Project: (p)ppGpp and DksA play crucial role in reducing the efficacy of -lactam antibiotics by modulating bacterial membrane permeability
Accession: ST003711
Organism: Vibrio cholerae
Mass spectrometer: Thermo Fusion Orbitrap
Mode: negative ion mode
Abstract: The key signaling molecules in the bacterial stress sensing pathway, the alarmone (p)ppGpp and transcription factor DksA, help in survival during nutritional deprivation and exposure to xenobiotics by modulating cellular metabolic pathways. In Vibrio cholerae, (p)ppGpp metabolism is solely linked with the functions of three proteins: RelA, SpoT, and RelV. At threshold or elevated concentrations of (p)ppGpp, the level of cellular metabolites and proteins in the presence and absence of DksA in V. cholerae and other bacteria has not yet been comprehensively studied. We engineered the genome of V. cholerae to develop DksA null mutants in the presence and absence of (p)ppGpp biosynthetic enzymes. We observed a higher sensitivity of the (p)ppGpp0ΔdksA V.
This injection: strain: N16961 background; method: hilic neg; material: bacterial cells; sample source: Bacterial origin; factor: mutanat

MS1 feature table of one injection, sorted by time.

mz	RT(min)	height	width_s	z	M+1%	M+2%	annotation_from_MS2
358.9951	7.26	2.1e5	26	1	14	-
112.9855	7.26	1.9e5	16	-	-	-
248.9970	7.26	1.8e5	30	-	-	-
276.9920	7.26	1.7e5	26	-	-	-
141.0381	7.26	1.7e5	10	-	-	-
141.0007	7.26	1.6e5	19	-	-	-
396.9720	7.26	9.7e4	30	-	-	-
532.9831	7.26	7.2e4	21	-	-	-
209.0044	7.29	1.3e6	28	1	6	2
410.9875	7.29	7.0e5	28	-	-	-
331.0001	7.29	2.7e5	30	1	8	-
642.9812	7.29	2.1e5	25	-	-	-
362.9819	7.29	2.1e5	28	1	12	-
413.0032	7.29	1.6e5	26	-	-	-
510.0254	7.29	1.4e5	25	-	-	-
478.9749	7.29	1.3e5	26	-	-	-
495.0063	7.29	1.3e5	26	1	19	-
523.0012	7.29	1.2e5	25	-	-	-
614.9863	7.29	1.2e5	28	-	-	-
696.9894	7.29	1.1e5	28	-	-	-
586.9745	7.29	1.1e5	25	1	30	-
762.9615	7.29	1.0e5	26	1	28	-
680.9581	7.29	9.4e4	23	1	30	-
927.9713	7.29	6.1e4	21	-	-	-
291.0076	7.32	3.3e6	28	-	-	-
724.9844	7.32	1.7e5	25	1	19	13
668.9778	7.32	1.4e5	25	1	17	-
264.0161	7.32	1.3e5	30	-	-	-
140.5737	7.32	9.7e4	11	-	-	-
860.9957	7.32	8.8e4	25	-	-	-
649.9893	7.32	8.5e4	23	2	56	-
140.9172	7.32	6.3e4	26	-	-	-
127.0011	7.35	7.4e6	30	1	3	1
373.0106	7.35	3.0e6	26	-	-	-
119.0348	7.35	4.4e5	190	1	6	-
560.9780	7.35	1.9e5	26	1	13	-
791.9825	7.35	1.4e5	21	2	50	-
888.9911	7.35	1.3e5	23	1	29	-
282.9759	7.35	7.0e4	28	-	-	-
364.9791	7.38	7.8e4	26	-	-	-
492.9905	7.41	9.4e5	26	1	13	-
780.0017	7.41	3.3e5	19	-	-	-
292.0110	7.41	2.5e5	28	1	26	-
783.0265	7.41	2.3e5	23	1	19	7
444.9849	7.41	1.6e5	26	-	-	-
440.9981	7.41	1.5e5	26	-	-	-
627.9762	7.41	1.4e5	21	-	-	-
608.9901	7.41	1.3e5	26	-	-	-
698.5002	7.41	1.2e5	21	2	47	-
772.9948	7.41	1.1e5	21	-	-	-
731.9924	7.41	1.0e5	21	2	48	-
970.9942	7.41	9.7e4	21	1	34	-
594.9901	7.41	8.1e4	21	-	-	-
854.9980	7.41	7.8e4	19	2	59	-
575.4956	7.41	6.1e4	21	-	-	-
455.0137	7.44	2.0e6	26	1	13	3
537.0168	7.44	1.6e6	25	1	13	4
656.9969	7.44	1.5e6	23	1	16	4
797.0420	7.44	1.5e6	19	1	21	6
574.9937	7.44	1.4e6	25	1	15	4
739.0001	7.44	1.3e6	21	1	19	4
821.0034	7.44	1.1e6	21	1	18	6
619.0200	7.44	1.0e6	23	1	17	5
509.0218	7.44	9.8e5	26	-	-	-
985.0101	7.44	6.0e5	19	-	-	-
591.0251	7.44	3.2e5	25	1	17	-
374.0140	7.44	2.9e5	28	1	21	-
615.9955	7.44	2.8e5	21	2	40	-
926.9681	7.44	2.1e5	25	-	-	-
862.0049	7.44	2.1e5	18	2	57	-
904.0099	7.44	1.9e5	19	-	-	-
844.9644	7.44	1.8e5	23	-	-	-
709.9792	7.44	1.7e5	21	-	-	-
750.9807	7.44	1.7e5	21	1	19	-
690.9920	7.44	1.6e5	21	1	16	15
739.5019	7.44	1.4e5	19	-	-	-
657.4986	7.44	1.4e5	19	-	-	-
428.0221	7.44	1.3e5	28	-	-	-
778.9928	7.44	1.2e5	26	-	-	-
832.9842	7.44	1.2e5	19	1	28	-
780.5038	7.44	1.2e5	16	-	-	-
865.0295	7.44	1.1e5	23	1	29	-
821.5058	7.44	1.1e5	18	-	-	-
526.9880	7.44	1.1e5	26	1	22	-
914.9880	7.44	8.3e4	19	2	58	-
884.0179	7.44	8.2e4	14	-	-	-
802.0146	7.44	7.6e4	16	2	61	-
533.9925	7.44	7.0e4	25	-	-	-
925.0196	7.44	6.8e4	14	2	63	-
813.9956	7.44	6.8e4	21	-	-	-
751.4824	7.44	6.7e4	21	2	47	-
843.0169	7.44	6.6e4	21	-	-	-
743.9735	7.44	6.6e4	23	-	-	-
390.0342	7.44	6.3e4	21	-	-	-
697.9987	7.46	3.5e5	19	1	16	-
809.0229	7.46	2.7e5	14	1	13	-
140.9959	7.46	2.2e5	23	-	-	-
140.5723	7.46	1.3e5	26	-	-	-
768.5230	7.46	1.2e5	14	-	-	-
605.0045	7.46	8.4e4	25	1	20	-
645.0165	7.46	7.0e4	16	-	-	-
955.9895	7.46	6.9e4	21	2	64	-
411.9909	7.46	6.9e4	30	-	-	-
633.0355	7.49	7.3e6	19	1	17	4
715.0385	7.49	4.4e6	19	1	20	5
879.0454	7.49	8.0e5	18	1	22	6
701.0232	7.49	6.3e5	23	1	20	6
768.0212	7.49	2.7e5	16	1	14	-
727.0196	7.49	1.9e5	16	2	48	-
141.0321	7.49	1.8e5	28	-	-	-
806.9879	7.49	1.4e5	23	-	-	-
686.0178	7.49	1.3e5	16	-	-	-
809.5249	7.49	1.2e5	14	-	-	-
141.0358	7.49	1.1e5	23	-	-	-
873.9859	7.49	9.4e4	19	2	62	-
944.5104	7.49	7.7e4	14	-	-	-
127.9964	7.49	7.1e4	26	-	-	-
761.0134	7.49	7.0e4	19	2	49	-
756.0404	7.49	6.5e4	12	-	-	-
141.0168	7.52	1.2e8	30	1	4	1
305.0232	7.52	3.6e7	26	1	9	1
387.0263	7.52	2.9e7	25	1	11	2
223.0201	7.52	1.9e7	26	1	7	1
469.0293	7.52	1.9e7	23	1	13	3
551.0325	7.52	1.3e7	19	1	15	3
345.0157	7.52	2.1e6	30	1	9	-
427.0187	7.52	1.2e6	26	-	-	-
903.0067	7.52	8.9e5	19	-	-	-
961.0487	7.52	4.3e5	18	1	26	8
850.0243	7.52	2.3e5	18	2	51	-
932.0281	7.52	2.3e5	14	-	-	-
891.0262	7.52	2.0e5	16	2	75	-
986.0136	7.52	1.6e5	19	1	32	-
944.0083	7.52	1.6e5	14	-	-	-
920.0467	7.52	1.4e5	14	-	-	-
838.0438	7.52	1.3e5	14	-	-	-
973.0295	7.52	1.3e5	14	-	-	-
932.5296	7.52	1.2e5	12	-	-	-
879.5484	7.52	8.0e4	9	-	-	-
903.5086	7.52	7.9e4	16	-	-	-
973.5310	7.52	6.1e4	11	-	-	-
263.0127	7.55	1.8e6	30	-	-	-
567.0064	7.55	8.2e5	7	1	16	5
649.0097	7.55	5.5e5	7	1	16	5
731.0130	7.55	3.4e5	7	-	-	-
141.0375	7.55	2.9e5	7	-	-	-
124.0015	7.55	2.5e5	30	-	-	-
140.9970	7.55	1.8e5	7	-	-	-
140.9987	7.55	1.5e5	12	-	-	-
141.0343	7.55	1.3e5	23	-	-	-
813.0164	7.55	1.1e5	7	-	-	-
918.9811	7.55	8.7e4	7	-	-	-
705.9865	7.55	6.6e4	7	-	-	-
403.0001	7.58	1.2e6	7	1	9	6
320.9971	7.58	9.8e5	7	1	9	7
485.0033	7.58	9.6e5	9	1	11	7
99.0062	7.58	6.5e5	33	-	-	-
181.0094	7.58	5.2e5	32	-	-	-
360.9897	7.58	2.6e5	9	-	-	-
672.9712	7.58	1.9e5	7	-	-	-
754.9744	7.58	1.7e5	7	-	-	-
442.9928	7.58	1.7e5	7	-	-	-
590.9679	7.58	1.6e5	7	-	-	-
508.9645	7.58	1.4e5	9	-	-	-
552.9911	7.58	1.2e5	7	-	-	-
836.9777	7.58	1.1e5	9	-	-	-
388.9845	7.58	9.9e4	7	-	-	-
524.9959	7.58	9.8e4	7	-	-	-
470.9876	7.58	9.8e4	7	-	-	-
746.9877	7.58	8.2e4	7	-	-	-
306.9817	7.58	6.3e4	7	-	-	-
246.9813	7.61	2.4e5	9	-	-	-
328.9844	7.61	2.2e5	9	-	-	-
278.9866	7.61	1.6e5	9	-	-	-
238.9940	7.61	1.6e5	9	-	-	-
426.9616	7.61	7.6e4	11	-	-	-
179.0380	7.61	7.2e4	9	-	-	-
450.9801	7.61	6.3e4	7	-	-	-
262.9553	7.70	8.1e4	28	1	5	6
155.0016	8.02	7.9e4	32	-	-	-
145.0981	8.53	1.0e6	12	1	6	-
227.1014	8.53	7.6e4	12	1	10	-
96.9696	8.58	1.9e5	834	-	-	-	H2O4P-
173.1043	8.61	1.8e5	12	1	6	-	C6H13N4O2-
121.0293	9.94	6.3e4	280	-	-	-
122.0246	13.88	7.0e4	408	-	-	-
122.0246	14.47	6.2e4	11	-	-	-
111.0198	15.20	9.8e4	757	-	-	-
121.0293	15.26	6.4e4	51	-	-	-
122.0246	15.41	7.0e4	76	-	-	-
201.0255	16.60	7.6e4	499	-	-	-
217.0031	17.97	1.4e5	593	-	-	-
122.0246	19.00	7.3e4	214	-	-	-
89.0242	19.08	6.8e4	529	-	-	-
297.1531	19.41	2.6e5	9	1	17	5	C16H25O3S-
311.1688	19.44	9.7e5	9	1	18	4	C17H27O3S-
325.1845	19.47	8.6e5	9	1	19	4
279.2331	19.47	1.1e5	9	1	17	-
122.0246	19.47	6.4e4	51	-	-	-
255.2331	19.50	1.0e6	11	1	18	1	C16H31O2-
281.2488	19.50	1.9e5	11	1	19	-
339.2001	19.50	1.7e5	9	1	20	4
283.2644	19.56	9.7e5	12	1	20	2
227.0049	19.59	1.1e5	605	-	-	-
166.9836	19.65	1.4e5	651	1	3	-
134.8945	20.29	6.7e4	46	-	-	-
132.9463	20.53	1.5e5	821	1	2	-
232.9755	21.21	8.4e4	27	1	8	-
162.8390	21.27	7.2e4	28	-	-	-
160.8419	21.33	8.4e4	39	-	-	-
197.8079	21.53	1.5e5	80	-	-	-
195.8108	21.53	1.2e5	76	-	-	-
199.8050	21.53	7.2e4	80	-	-	-
135.9208	21.86	6.4e4	135	-	-	-
101.0606	22.15	6.8e4	161	-	-	-	C5H9O2-
